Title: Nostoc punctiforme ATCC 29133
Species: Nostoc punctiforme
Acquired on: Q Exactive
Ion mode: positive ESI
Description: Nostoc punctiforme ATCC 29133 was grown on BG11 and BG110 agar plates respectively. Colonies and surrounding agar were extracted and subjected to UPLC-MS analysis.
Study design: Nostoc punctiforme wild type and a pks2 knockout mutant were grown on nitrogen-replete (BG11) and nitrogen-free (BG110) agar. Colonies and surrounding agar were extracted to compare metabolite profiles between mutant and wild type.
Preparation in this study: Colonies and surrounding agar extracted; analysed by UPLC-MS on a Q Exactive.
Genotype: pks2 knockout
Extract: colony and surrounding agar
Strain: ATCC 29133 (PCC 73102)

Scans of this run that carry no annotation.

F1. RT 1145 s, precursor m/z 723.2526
587.2143, 25
588.2216, 27
603.2098, 19
604.2259, 25
605.2250, 26
620.2492, 18
631.2413, 100
632.2431, 52
635.2372, 17
647.2354, 20
663.2322, 24
664.2334, 23
690.2539, 60
691.2531, 46

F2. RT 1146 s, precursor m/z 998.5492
543.1878, 19
544.1902, 7
571.2208, 19
572.2247, 8
602.2358, 3
615.2342, 8
630.2330, 74
631.2352, 31
657.2202, 21
658.2227, 9
661.2497, 8
662.2508, 3
689.2460, 100
690.2486, 43

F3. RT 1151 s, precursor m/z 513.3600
89.0604, 97
90.0637, 5
107.0708, 3
133.0862, 100
134.0894, 9
177.1123, 32
178.1158, 4
221.1380, 4
239.1491, 5
283.1750, 5
327.2014, 29
328.2050, 7

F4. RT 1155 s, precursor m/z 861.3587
60.0453, 4
89.0604, 8
133.0864, 3
284.2948, 12
285.2984, 6
303.3087, 4
312.3268, 3
313.3300, 3
410.1465, 3
442.1741, 100
443.1772, 23
743.7479, 3
744.7507, 5
762.7578, 4

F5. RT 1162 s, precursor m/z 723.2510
397.2758, 28
398.2793, 32
588.2229, 20
604.2257, 21
605.2222, 32
631.2406, 100
632.2416, 50
647.2371, 31
663.2308, 48
664.2317, 34
690.2535, 59
691.2501, 36
694.2416, 18
723.2410, 22

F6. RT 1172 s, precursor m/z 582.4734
123.1172, 23
311.2948, 10
328.3214, 3
368.3524, 100
369.3559, 25
394.3672, 4
582.4733, 23

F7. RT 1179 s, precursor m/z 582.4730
81.0705, 3
123.1173, 23
311.2945, 9
328.3210, 3
368.3526, 100
369.3561, 21
394.3674, 3
582.4739, 23

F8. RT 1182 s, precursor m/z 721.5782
181.1228, 8
184.0737, 12
287.1857, 8
311.2585, 16
312.2617, 7
312.3635, 5
347.2935, 7
397.2750, 100
398.2776, 21
523.3987, 6
524.4055, 4
549.4922, 8
721.5757, 15

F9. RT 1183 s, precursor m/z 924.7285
465.3742, 55
466.3783, 19
467.3808, 7
826.7623, 100
827.7658, 58
844.7730, 90
845.7764, 50

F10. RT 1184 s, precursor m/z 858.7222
60.0453, 17
266.2848, 16
284.2950, 100
285.2986, 17
302.3057, 33
303.3088, 7
312.3264, 30
313.3301, 7
330.3374, 10
724.7350, 8
742.7433, 39
743.7472, 26
760.7560, 21
761.7590, 13

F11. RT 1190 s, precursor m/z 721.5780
184.0736, 10
312.3631, 7
347.2910, 5
397.2751, 100
398.2783, 21
549.4859, 6
721.5836, 19

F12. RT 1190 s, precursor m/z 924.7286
89.0603, 6
133.0866, 5
306.2762, 5
465.3737, 48
466.3765, 21
467.3810, 6
826.7628, 100
827.7650, 49
844.7720, 87
845.7767, 49

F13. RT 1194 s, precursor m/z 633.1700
91.0582, 18
223.0641, 26
224.0647, 10
225.0618, 16
299.0608, 30
300.0618, 22
301.0595, 31
355.0703, 49
356.0709, 44
357.0683, 100
358.0688, 29
361.0255, 10
375.0788, 13
431.0870, 12

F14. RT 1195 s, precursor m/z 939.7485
81.0319, 13
123.0806, 6
125.0213, 11
138.9634, 6
195.0032, 8
225.1294, 9
242.2842, 7
355.2632, 28
463.3585, 100
464.3607, 22
465.3726, 6
477.7979, 6
481.3669, 36
848.5806, 10

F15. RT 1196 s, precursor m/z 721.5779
92.0415, 3
184.0738, 7
312.3626, 7
347.2940, 4
397.2752, 100
398.2784, 21
549.4882, 6
721.5806, 21

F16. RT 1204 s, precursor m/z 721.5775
95.0861, 4
184.0740, 6
347.2933, 6
397.2750, 100
398.2776, 18
549.4907, 5
550.4908, 4
721.5775, 22

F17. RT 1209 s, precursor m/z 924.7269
306.2786, 3
463.3578, 6
465.3735, 56
466.3781, 19
826.7628, 100
827.7672, 56
844.7719, 89
845.7744, 54

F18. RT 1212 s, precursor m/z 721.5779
109.1017, 4
184.0737, 7
312.3621, 5
313.2743, 5
347.2914, 4
397.2750, 100
398.2788, 18
549.4896, 6
658.2375, 11
659.2434, 7
689.2556, 12
690.2606, 6
721.5784, 22

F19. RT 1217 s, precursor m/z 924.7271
89.0605, 3
92.0480, 5
463.3569, 6
465.3736, 60
466.3763, 24
467.3815, 3
826.7618, 98
827.7667, 63
844.7731, 100
845.7760, 61

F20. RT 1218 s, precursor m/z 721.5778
95.0863, 4
184.0735, 6
347.2909, 5
397.2751, 100
398.2793, 17
549.4885, 5
721.5767, 22

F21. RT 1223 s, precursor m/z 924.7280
92.0413, 4
464.3631, 6
465.3742, 47
466.3766, 17
467.3856, 6
665.2562, 8
826.7627, 100
827.7668, 59
844.7732, 90
845.7781, 57

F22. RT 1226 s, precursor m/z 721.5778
184.0735, 6
347.2928, 4
397.2749, 100
398.2784, 22
549.4888, 7
721.5801, 20

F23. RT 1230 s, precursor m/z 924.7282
463.3573, 5
464.3615, 5
465.3737, 51
466.3769, 22
467.3830, 6
826.7624, 100
827.7656, 55
844.7729, 98
845.7755, 61

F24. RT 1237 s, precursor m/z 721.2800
184.0737, 8
347.2929, 5
397.2753, 100
398.2794, 10
549.4914, 8
599.2269, 8
600.2313, 4
657.2333, 4
658.2407, 58
659.2459, 35
660.2481, 7
689.2590, 91
690.2625, 41

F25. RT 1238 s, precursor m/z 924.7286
306.2778, 6
465.3731, 49
466.3759, 19
826.7634, 100
827.7651, 57
844.7731, 96
845.7788, 49

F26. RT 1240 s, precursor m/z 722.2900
397.2751, 74
398.2780, 20
571.1973, 5
599.2302, 10
600.2347, 10
630.2413, 5
657.2299, 6
658.2403, 77
659.2446, 66
660.2489, 28
661.2562, 5
689.2591, 100
690.2621, 72
691.2656, 21

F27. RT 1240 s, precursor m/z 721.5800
397.2751, 45
398.2786, 10
599.2267, 10
600.2316, 7
630.2432, 3
657.2314, 5
658.2402, 72
659.2452, 51
660.2510, 8
689.2585, 100
690.2618, 53
721.5814, 8

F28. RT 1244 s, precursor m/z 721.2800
397.2750, 51
398.2792, 6
599.2264, 11
600.2291, 6
630.2460, 5
657.2307, 5
658.2400, 69
659.2453, 45
660.2513, 9
689.2582, 100
690.2616, 44

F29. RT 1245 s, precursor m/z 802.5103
229.1069, 69
321.1330, 38
323.1492, 100
377.1577, 65
379.2114, 58
395.1702, 72
413.2672, 42
433.2214, 44
451.2330, 44
471.1996, 43
487.1961, 24
527.2655, 22
543.2202, 56
583.3265, 29

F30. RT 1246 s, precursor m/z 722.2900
59.0612, 4
101.0714, 4
347.2921, 6
397.2751, 100
398.2788, 28
399.2776, 5
549.4900, 5
599.2264, 5
658.2396, 31
659.2451, 25
660.2490, 8
689.2587, 44
690.2619, 31
691.2667, 9

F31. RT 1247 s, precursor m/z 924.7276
306.2772, 5
463.3571, 6
465.3732, 70
466.3766, 29
467.3811, 11
826.7627, 100
827.7664, 62
844.7723, 98
845.7780, 48

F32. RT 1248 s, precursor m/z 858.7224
60.0453, 21
266.2843, 22
284.2952, 100
285.2982, 20
294.3158, 8
302.3057, 38
312.3260, 38
330.3364, 12
413.2664, 5
724.7353, 8
742.7436, 50
743.7465, 27
760.7547, 24
761.7570, 19

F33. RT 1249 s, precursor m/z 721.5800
59.0613, 3
101.0717, 3
184.0737, 5
347.2921, 5
397.2753, 100
398.2784, 19
549.4865, 5
658.2401, 8
659.2441, 6
689.2557, 12
690.2625, 6
721.5803, 21

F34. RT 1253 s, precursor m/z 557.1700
91.0581, 26
223.0638, 39
224.0643, 21
225.0610, 28
285.0096, 12
287.0072, 17
299.0594, 13
300.0616, 10
301.0594, 22
355.0700, 32
356.0706, 35
357.0680, 100
358.0682, 35
373.1007, 11

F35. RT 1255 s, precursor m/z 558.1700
91.0581, 27
223.0638, 35
224.0643, 31
225.0610, 44
226.0619, 16
287.0073, 20
300.0607, 13
301.0592, 23
302.0598, 15
355.0708, 14
356.0706, 43
357.0681, 89
358.0683, 100
359.0661, 49

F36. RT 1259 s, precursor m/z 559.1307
73.0475, 3
91.0583, 3
223.0639, 4
224.0646, 3
225.0604, 7
227.0595, 2
287.0085, 3
301.0587, 4
302.0594, 2
357.0678, 13
358.0683, 9
359.0661, 16
360.0670, 3
559.1317, 100

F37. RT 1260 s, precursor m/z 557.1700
73.0476, 14
91.0580, 18
223.0638, 37
224.0643, 19
225.0611, 27
285.0097, 14
287.0072, 18
299.0595, 12
301.0594, 21
355.0700, 32
356.0706, 36
357.0680, 100
358.0682, 34
359.0661, 11

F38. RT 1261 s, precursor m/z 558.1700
73.0476, 19
91.0581, 22
223.0639, 37
224.0645, 28
225.0610, 38
226.0620, 14
287.0072, 21
301.0595, 24
302.0601, 16
355.0704, 16
356.0706, 45
357.0682, 84
358.0685, 100
359.0664, 42

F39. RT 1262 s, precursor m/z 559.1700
73.0477, 20
91.0583, 20
223.0635, 27
224.0646, 22
225.0612, 48
226.0620, 17
287.0077, 29
301.0592, 27
303.0587, 16
356.0716, 16
357.0685, 76
358.0687, 78
359.0662, 100
360.0671, 29

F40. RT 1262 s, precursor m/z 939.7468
81.0318, 11
123.8562, 6
125.0215, 12
225.1287, 19
312.3651, 6
325.2151, 7
355.2645, 33
356.2653, 8
463.3571, 100
464.3624, 24
480.3509, 7
481.3683, 42
482.3730, 8
616.4610, 5

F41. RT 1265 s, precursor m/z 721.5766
95.0861, 3
101.0714, 3
184.0737, 6
347.2924, 6
397.2752, 100
398.2786, 23
549.4868, 4
721.5844, 18

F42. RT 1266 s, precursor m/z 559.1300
91.0582, 4
223.0639, 5
224.0645, 4
225.0611, 8
226.0633, 3
287.0077, 3
288.0071, 3
301.0602, 5
356.0713, 3
357.0685, 16
358.0686, 12
359.0668, 18
360.0660, 4
559.1321, 100

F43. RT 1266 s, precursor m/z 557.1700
73.0475, 13
91.0581, 18
223.0639, 42
224.0645, 19
225.0612, 30
285.0093, 12
287.0073, 19
299.0596, 12
301.0597, 20
355.0703, 30
356.0707, 35
357.0682, 100
358.0685, 36
359.0662, 11

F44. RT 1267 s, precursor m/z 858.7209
60.0453, 21
266.2845, 16
284.2950, 100
285.2987, 15
294.3162, 8
302.3058, 34
312.3264, 31
313.3293, 6
330.3369, 10
724.7341, 9
742.7438, 40
743.7466, 27
760.7560, 22
761.7578, 14

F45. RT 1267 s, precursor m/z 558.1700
91.0582, 35
223.0639, 36
224.0649, 31
225.0613, 41
226.0622, 16
287.0073, 19
301.0595, 28
302.0600, 16
322.2379, 23
355.0702, 16
356.0707, 45
357.0684, 90
358.0685, 100
359.0663, 45

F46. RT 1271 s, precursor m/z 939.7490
81.0320, 22
92.0409, 24
125.0212, 33
195.1018, 23
355.2640, 49
367.1757, 9
463.3589, 100
464.3629, 31
481.3065, 11
481.3677, 39
482.3699, 10
515.2272, 22
571.2819, 16
681.2914, 22

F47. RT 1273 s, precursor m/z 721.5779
59.0613, 4
184.0738, 4
347.2933, 4
397.2751, 100
398.2787, 19
549.4882, 5
721.5822, 19

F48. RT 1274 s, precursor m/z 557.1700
89.0605, 16
91.0581, 29
223.0640, 48
224.0643, 22
225.0612, 35
287.0075, 15
299.0602, 18
301.0597, 27
322.2380, 21
340.2488, 18
355.0704, 31
356.0707, 35
357.0684, 100
358.0684, 37

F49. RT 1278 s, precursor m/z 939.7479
74.9151, 4
81.0320, 7
108.9918, 4
125.0214, 22
195.0043, 5
225.1285, 17
355.2658, 31
463.3587, 100
464.3617, 22
481.3022, 11
481.3684, 39
482.3677, 5
690.0458, 5
860.7571, 5

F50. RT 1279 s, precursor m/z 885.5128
92.0481, 4
184.0733, 2
223.1808, 48
224.1853, 3
284.2950, 21
294.3155, 5
302.3081, 2
312.3267, 27
312.3617, 2
330.3387, 6
465.3706, 3
770.7748, 6
788.7848, 7
885.5129, 100

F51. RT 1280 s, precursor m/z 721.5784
59.0612, 3
184.0737, 4
347.2927, 5
397.2751, 100
398.2790, 20
721.5804, 21

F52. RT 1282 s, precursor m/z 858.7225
60.0453, 22
266.2845, 20
284.2951, 100
285.2984, 16
294.3162, 6
302.3057, 34
303.3088, 5
312.3264, 37
330.3369, 11
724.7314, 6
742.7443, 45
743.7477, 26
760.7551, 22
761.7551, 14

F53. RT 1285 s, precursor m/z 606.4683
101.0715, 5
101.0967, 13
109.1016, 5
115.0762, 8
115.1123, 53
117.0915, 63
173.1539, 100
174.1576, 12
175.1332, 29
231.1958, 18
233.1747, 19
256.2993, 5
393.3728, 12
551.3268, 5

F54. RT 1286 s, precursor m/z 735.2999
92.0415, 4
184.0735, 12
312.3623, 9
563.5021, 5
644.2554, 7
648.2549, 6
672.2551, 59
673.2591, 39
674.2648, 7
703.2742, 100
704.2774, 45

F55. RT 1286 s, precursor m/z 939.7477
81.0318, 15
92.0474, 19
125.0207, 24
225.1284, 10
325.2119, 8
355.2633, 68
392.3042, 6
461.2166, 11
463.3573, 100
464.3609, 31
481.3735, 46
521.3073, 6
860.7625, 7
927.6448, 7

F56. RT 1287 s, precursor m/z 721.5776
184.0738, 5
267.1589, 8
285.1702, 6
313.2737, 14
314.2783, 4
347.2948, 5
397.2749, 100
398.2784, 20
523.4012, 4
549.4882, 4
721.5802, 19

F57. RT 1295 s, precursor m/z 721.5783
95.0864, 3
184.0736, 5
313.2737, 6
347.2924, 6
397.2751, 100
398.2780, 19
549.4875, 5
721.5849, 16

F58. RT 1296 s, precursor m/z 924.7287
92.0412, 4
464.3611, 3
465.3730, 43
466.3763, 15
467.3849, 7
826.7625, 100
827.7653, 58
844.7726, 95
845.7753, 59

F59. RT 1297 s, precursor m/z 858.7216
60.0453, 20
266.2844, 19
284.2950, 100
285.2993, 15
302.3058, 34
303.3086, 7
312.3259, 35
313.3292, 6
330.3366, 11
724.7281, 6
742.7438, 44
743.7456, 25
760.7528, 23
761.7575, 16

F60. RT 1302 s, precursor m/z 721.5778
59.0612, 5
184.0734, 7
347.2926, 4
397.2750, 100
398.2789, 24
549.4892, 4
721.5856, 10

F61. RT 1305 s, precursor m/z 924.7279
306.2778, 5
465.3723, 24
466.3760, 12
467.3850, 6
826.7626, 100
827.7648, 56
844.7731, 94
845.7772, 48

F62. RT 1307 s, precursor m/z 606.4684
97.1019, 5
101.0715, 5
101.0968, 9
115.0757, 9
115.1122, 47
117.0915, 66
159.1383, 4
173.1539, 100
174.1573, 9
175.1331, 31
231.1955, 15
233.1752, 22
326.3421, 4
393.3754, 7

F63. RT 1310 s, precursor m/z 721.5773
59.0613, 3
95.0860, 3
184.0731, 6
347.2913, 5
397.2750, 100
398.2781, 18
549.4866, 5
721.5873, 9

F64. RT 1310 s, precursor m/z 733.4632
89.0604, 7
133.0863, 5
184.0737, 6
395.1448, 3
423.1410, 6
455.1664, 100
456.1698, 16
591.5364, 3
733.4590, 47

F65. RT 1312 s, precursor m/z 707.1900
91.0581, 28
223.0639, 69
224.0645, 31
225.0617, 30
299.0612, 50
300.0620, 28
301.0594, 41
355.0703, 68
356.0710, 56
357.0685, 100
358.0685, 29
359.0279, 16
361.0265, 26
431.0880, 32

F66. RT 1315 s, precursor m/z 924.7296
465.3742, 26
466.3801, 9
467.3857, 5
826.7628, 100
827.7660, 57
844.7731, 92
845.7771, 53

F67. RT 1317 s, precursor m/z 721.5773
59.0612, 4
95.0861, 4
184.0737, 6
347.2910, 4
397.2751, 100
398.2783, 22
549.4880, 6
721.5759, 17

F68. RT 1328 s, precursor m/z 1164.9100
95.0861, 4
97.1018, 6
109.1016, 3
111.1172, 4
347.3311, 6
359.3669, 3
365.3410, 4
375.3623, 4
377.3781, 4
381.3726, 3
383.3520, 9
393.3727, 100
394.3762, 18
395.3883, 14

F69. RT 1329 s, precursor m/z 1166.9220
95.0850, 12
97.1006, 4
109.1003, 9
111.0809, 5
121.1017, 4
125.0964, 3
135.1171, 4
333.3517, 4
359.3671, 21
360.3710, 4
377.3778, 32
378.3814, 6
395.3885, 100
396.3919, 19

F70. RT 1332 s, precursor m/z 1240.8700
104.9927, 5
135.0031, 4
165.0135, 5
225.0347, 8
597.4340, 100
598.4373, 31
599.4489, 15

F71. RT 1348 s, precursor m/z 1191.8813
599.4484, 10
615.4235, 100
616.4245, 30

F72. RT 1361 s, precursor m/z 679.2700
495.2661, 54
543.2377, 11
551.3290, 100
571.2337, 8
575.2642, 49
576.2659, 20
603.2589, 26
604.2635, 12
607.3913, 62
619.2544, 7
620.2617, 16
635.2845, 54
636.2880, 16
663.4551, 16

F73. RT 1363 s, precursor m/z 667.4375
311.2947, 3
599.4500, 100
600.4534, 35
621.4321, 10
622.4348, 4

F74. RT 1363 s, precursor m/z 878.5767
415.1753, 100
416.1790, 19
471.2378, 73
472.2402, 17
527.3003, 73
528.3048, 23
563.2267, 25
581.2389, 12
583.3644, 13
599.4501, 20
600.4541, 13
619.2911, 20
675.3545, 15
731.4156, 12

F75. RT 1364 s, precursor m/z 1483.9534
119.0863, 6
133.1015, 4
145.1013, 4
175.1484, 3
187.0580, 100
188.0611, 6
483.3229, 7
589.4025, 63
590.4061, 29
591.4109, 5
599.4487, 6
753.4706, 53
754.4728, 28
755.4753, 4

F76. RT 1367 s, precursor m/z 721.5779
59.0613, 3
184.0736, 3
347.2926, 5
397.2751, 100
398.2780, 23
721.5806, 21

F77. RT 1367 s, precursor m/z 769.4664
72.0816, 100
187.0579, 74
192.0400, 6
195.0032, 77
312.3628, 9
575.5051, 6
579.5251, 8
597.4849, 4
599.4504, 5
605.3960, 27
606.4008, 10
607.4087, 4
623.4095, 7
769.4658, 25

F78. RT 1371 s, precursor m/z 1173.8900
379.3931, 4
380.3971, 4
597.4343, 88
598.4377, 23
599.4499, 100
600.4534, 24

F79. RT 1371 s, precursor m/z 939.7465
81.0319, 36
125.0212, 33
225.1281, 10
325.2142, 5
353.2487, 9
355.2649, 74
356.2658, 7
463.3592, 100
464.3609, 23
481.3695, 43
482.3703, 19
599.4480, 36
600.4523, 17
663.6916, 5

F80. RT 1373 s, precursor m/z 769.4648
72.0816, 100
187.0580, 42
192.0399, 4
195.0032, 87
312.3633, 4
575.5057, 9
579.5267, 6
597.4852, 3
599.4503, 11
600.4533, 6
605.3967, 16
606.4003, 7
623.4076, 5
769.4639, 16

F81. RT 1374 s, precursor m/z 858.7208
60.0452, 19
81.0708, 5
184.0735, 5
266.2845, 17
284.2950, 100
285.2990, 17
302.3055, 34
312.3262, 32
330.3359, 12
724.7338, 6
742.7443, 38
743.7446, 22
760.7528, 23
761.7565, 13

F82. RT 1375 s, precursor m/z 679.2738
495.2669, 46
543.2371, 21
551.3292, 94
560.2397, 13
571.2306, 17
575.2635, 100
576.2657, 36
603.2589, 58
604.2650, 32
607.3907, 63
620.2591, 29
635.2836, 88
636.2874, 35
663.4531, 19

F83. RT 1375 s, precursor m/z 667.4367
599.4499, 100
600.4532, 37
621.4315, 10
622.4368, 3

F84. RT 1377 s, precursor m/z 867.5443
92.0485, 2
163.8460, 1
395.2406, 20
396.2452, 2
474.3790, 1
495.2980, 5
599.4526, 1
613.3208, 2
867.5444, 100

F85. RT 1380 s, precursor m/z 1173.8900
97.1017, 3
379.3937, 4
380.3971, 3
597.4345, 100
598.4371, 28
599.4499, 94
600.4525, 20

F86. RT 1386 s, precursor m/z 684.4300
599.4500, 100
600.4533, 41

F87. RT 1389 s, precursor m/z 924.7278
465.3740, 13
466.3758, 4
467.2069, 7
599.4458, 4
826.7620, 100
827.7659, 59
844.7724, 95
845.7778, 50

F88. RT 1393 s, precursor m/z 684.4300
359.0269, 3
494.3933, 3
599.4499, 100
600.4537, 39

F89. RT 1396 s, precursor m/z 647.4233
71.0864, 3
89.0603, 4
101.0714, 3
109.1016, 13
184.0731, 4
186.2230, 4
214.2527, 4
479.2321, 8
535.2974, 55
536.2988, 16
591.3602, 100
592.3638, 40
647.4186, 86

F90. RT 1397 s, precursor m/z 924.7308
184.0739, 5
459.2492, 7
465.3752, 10
467.2050, 8
502.2924, 3
826.7624, 100
827.7650, 54
844.7732, 90
845.7764, 47

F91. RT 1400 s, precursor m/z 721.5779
184.0737, 20
347.2940, 4
397.2751, 100
398.2784, 16
549.4888, 12
550.4918, 6
579.5280, 6
